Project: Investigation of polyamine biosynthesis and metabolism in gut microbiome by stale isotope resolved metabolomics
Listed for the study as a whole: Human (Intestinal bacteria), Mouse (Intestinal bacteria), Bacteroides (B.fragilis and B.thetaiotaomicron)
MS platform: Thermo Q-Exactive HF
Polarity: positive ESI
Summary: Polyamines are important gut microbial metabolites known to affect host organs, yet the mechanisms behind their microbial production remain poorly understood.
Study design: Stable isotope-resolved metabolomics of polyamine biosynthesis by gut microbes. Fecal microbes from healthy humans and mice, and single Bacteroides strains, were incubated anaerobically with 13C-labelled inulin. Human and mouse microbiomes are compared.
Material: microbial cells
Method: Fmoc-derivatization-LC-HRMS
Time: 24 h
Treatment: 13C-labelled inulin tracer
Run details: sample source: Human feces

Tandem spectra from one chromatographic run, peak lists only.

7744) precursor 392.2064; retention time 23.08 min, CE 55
strong (>30%): 60.2839 80.0451 107.0292

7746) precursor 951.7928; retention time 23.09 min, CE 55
strong (>30%): 75.8486 80.0490 83.2439 89.1767 333.4429 390.3633 400.7123

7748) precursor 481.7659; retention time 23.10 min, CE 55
strong (>30%): 50.9047 142.0281 164.9984 179.7908 203.0080 236.8630 245.9367 458.1396

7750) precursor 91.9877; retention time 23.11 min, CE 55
strong (>30%): 54.9416 62.0107 64.0647 67.8285 78.7309

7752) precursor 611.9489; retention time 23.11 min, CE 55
strong (>30%): 97.0830 118.9655 180.0114 278.9540 400.0094 440.9701 542.9388

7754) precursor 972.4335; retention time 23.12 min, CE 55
strong (>30%): 263.1985 295.3343 474.9927 756.4635 964.0253

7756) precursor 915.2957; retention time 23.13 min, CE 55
strong (>30%): 72.0194 282.2350 314.1463 355.8109 384.7202 405.1427 447.9320 706.3875

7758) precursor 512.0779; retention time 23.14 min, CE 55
strong (>30%): 200.8772 337.3347 342.3329 355.9165 355.9658 406.3057

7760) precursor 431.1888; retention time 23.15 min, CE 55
strong (>30%): 51.9775 114.8931 201.2388 360.6621

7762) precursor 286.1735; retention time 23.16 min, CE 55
strong (>30%): 51.5307 51.6211 78.6592 91.2023 104.2791 113.5755 139.1522 228.1127

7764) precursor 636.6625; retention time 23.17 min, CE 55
strong (>30%): 74.9680 118.8741 120.1320 174.0096 181.1826 247.2437 313.9566 329.8970 436.1159 583.6252

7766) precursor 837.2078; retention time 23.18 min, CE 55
strong (>30%): 67.0390 114.8628 178.8485 283.2571 367.4433 405.9028 508.6039 521.3019

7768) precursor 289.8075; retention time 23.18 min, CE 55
strong (>30%): 59.1101 65.1391 120.7580 272.4631 282.4189

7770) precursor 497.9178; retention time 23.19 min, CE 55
strong (>30%): 56.9764 74.0351 78.8774 93.0632 226.0785 249.9998 296.9188

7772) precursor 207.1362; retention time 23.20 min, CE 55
strong (>30%): 51.7042 57.1261 59.7301 63.3354 82.0972 87.3852 88.4593 138.4124

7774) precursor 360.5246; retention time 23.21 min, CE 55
strong (>30%): 71.9918 89.9907 128.0044 140.9841 176.9626 288.0228 314.0176

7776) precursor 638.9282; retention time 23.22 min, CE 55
strong (>30%): 68.0618 86.0415 100.1147 136.1626 256.3234 380.3092 453.2186

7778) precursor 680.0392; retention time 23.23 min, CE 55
strong (>30%): 79.0593 101.9223 145.0902 147.9524 192.8364 201.2149

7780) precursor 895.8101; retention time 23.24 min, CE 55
strong (>30%): 136.0522 182.0722 208.2516 291.2657 345.1077 757.9811 810.7006

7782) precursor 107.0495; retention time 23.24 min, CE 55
strong (>30%): 58.4179 61.0634 63.6280 64.8651 70.5699 103.0430

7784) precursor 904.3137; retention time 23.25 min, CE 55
strong (>30%): 95.9447 97.0229 299.3613 771.2123

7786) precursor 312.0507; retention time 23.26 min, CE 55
strong (>30%): 56.4886 69.0714 79.3405 145.0751 167.2404

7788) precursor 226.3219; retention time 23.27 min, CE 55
strong (>30%): 57.1182 59.6465 60.4376 75.8187 116.1127 154.1007

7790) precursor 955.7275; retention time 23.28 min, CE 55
strong (>30%): 236.8488 253.1292 289.1575 336.9428 351.7007 358.0331 401.9981 425.1125 504.2253 776.7737 901.6076

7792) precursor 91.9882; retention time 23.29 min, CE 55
strong (>30%): 53.6623 55.6825 62.7796 70.1478 73.1658 73.5691

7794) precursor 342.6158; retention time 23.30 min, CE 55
strong (>30%): 54.4749 56.4833 60.5981 98.8704 104.3319 281.5803 306.5759

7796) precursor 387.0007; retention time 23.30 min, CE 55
strong (>30%): 57.1453 61.4005 73.8683 74.6995 83.8104 89.6027 109.9236 122.0209 144.1436 201.3320

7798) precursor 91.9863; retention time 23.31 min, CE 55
strong (>30%): 74.7180 82.7175

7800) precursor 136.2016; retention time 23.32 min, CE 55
strong (>30%): 61.8853 91.2865

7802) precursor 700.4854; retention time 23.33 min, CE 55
strong (>30%): 66.0016 107.9999 307.1621 574.5212

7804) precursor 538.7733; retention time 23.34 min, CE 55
strong (>30%): 63.7354 66.2787 84.7541 117.0443 263.5713 285.5524 293.9642 465.3571

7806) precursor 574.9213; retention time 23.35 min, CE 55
strong (>30%): 51.2402 54.1833 56.4125 57.2146 58.9472 60.6138 62.8874 89.1785 122.5624 123.4903 274.4679 419.7600

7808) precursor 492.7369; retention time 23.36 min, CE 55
strong (>30%): 50.1252 50.1515 62.4133 80.3339 96.1876 113.6766 141.1251 159.7327 222.9162 280.9992

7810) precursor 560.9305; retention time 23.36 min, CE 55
strong (>30%): 51.7363 54.2511 62.3329 64.7171 66.8345 79.6877 96.5031 140.0677 161.4477 161.8207 178.5209 536.5436

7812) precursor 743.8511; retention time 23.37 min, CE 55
strong (>30%): 57.6522 58.5401 69.3400 79.2000 83.2448 102.3959 173.5215 198.5802 202.5614 350.4929 699.1069

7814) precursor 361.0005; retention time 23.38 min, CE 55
strong (>30%): 55.9237 58.5221 60.4227 70.0949 124.3617 263.0971

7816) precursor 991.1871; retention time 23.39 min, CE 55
strong (>30%): 97.0216 112.1491 176.0129 239.2011 493.5801

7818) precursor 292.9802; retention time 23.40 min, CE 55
strong (>30%): 57.3888 83.7978 85.6498 100.3162 117.2307

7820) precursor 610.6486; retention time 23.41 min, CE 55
strong (>30%): 79.8452 133.4164 145.4240 244.5524 296.7421 309.6677 495.7533

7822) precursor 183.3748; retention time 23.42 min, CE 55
strong (>30%): 57.0843 77.7191 91.6814 109.0294 126.4016

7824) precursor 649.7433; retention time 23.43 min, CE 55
strong (>30%): 56.8411 80.9576 96.9065 158.3928 220.7324 445.5835

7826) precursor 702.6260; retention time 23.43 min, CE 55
strong (>30%): 53.0081 141.9592 206.0028 210.2560 593.8828

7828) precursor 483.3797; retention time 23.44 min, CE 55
strong (>30%): 316.6748 337.8751 365.2221 464.8780

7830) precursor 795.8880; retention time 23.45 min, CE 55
strong (>30%): 59.9584 68.0542 107.0278 324.7915

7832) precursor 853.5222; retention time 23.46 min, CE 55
strong (>30%): 71.0274 167.1396 291.0541 463.0080 509.8780 699.1251 705.5099

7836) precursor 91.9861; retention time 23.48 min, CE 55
strong (>30%): 50.7277 52.0464 53.0418 56.7339 64.9574 69.2126 69.7349 77.8068

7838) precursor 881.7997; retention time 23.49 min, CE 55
strong (>30%): 69.4234 86.4357 140.6275 166.2339 297.8795 540.8346 695.9265

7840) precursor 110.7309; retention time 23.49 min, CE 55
strong (>30%): 72.8882 84.9010 102.0235 104.1340

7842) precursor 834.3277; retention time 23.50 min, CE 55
strong (>30%): 71.0733 116.1557 174.8992 354.9970 418.1893 450.6641 490.8793 498.8864 534.5580

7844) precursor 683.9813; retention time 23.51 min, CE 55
strong (>30%): 88.1023 138.8618 195.8952 215.1305

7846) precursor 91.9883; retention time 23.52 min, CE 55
strong (>30%): 53.2257 55.6203 57.9657 62.6346 62.9267 63.9678

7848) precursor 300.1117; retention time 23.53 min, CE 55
strong (>30%): 59.7146 66.5265 74.9156 151.3851 162.3593 217.4842

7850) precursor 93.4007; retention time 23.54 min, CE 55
strong (>30%): 90.0865

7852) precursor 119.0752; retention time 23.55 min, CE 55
strong (>30%): 56.1541 60.3638 66.1030 69.1539 82.9148 94.1141

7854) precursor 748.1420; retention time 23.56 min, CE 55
strong (>30%): 69.3464 118.5602 127.7117 159.5013 182.9940 256.4939

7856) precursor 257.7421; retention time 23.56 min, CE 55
strong (>30%): 53.9710 149.0330 166.9482 231.2174

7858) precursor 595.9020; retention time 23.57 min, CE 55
strong (>30%): 52.8705 59.3548 213.8667 215.0164 303.5066 386.5201

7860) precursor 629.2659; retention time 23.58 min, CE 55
strong (>30%): 75.7271 86.4113 86.7941 102.2587 103.8123 134.9317 164.8638 332.1150

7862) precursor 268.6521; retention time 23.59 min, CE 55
strong (>30%): 50.9471 51.2002 68.0692 81.1285 86.7070 137.7021

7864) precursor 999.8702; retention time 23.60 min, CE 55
strong (>30%): 89.9188 90.0676 98.0102 292.1836 543.6201

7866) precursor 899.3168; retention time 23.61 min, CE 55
strong (>30%): 126.6626 208.3868 233.5001 461.8623

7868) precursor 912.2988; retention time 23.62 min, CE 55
strong (>30%): 68.6234 90.3139 120.0009 311.0894

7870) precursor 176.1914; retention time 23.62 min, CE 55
strong (>30%): 61.9279 84.4713 85.8918 87.6078 90.5941 103.3750 125.3355
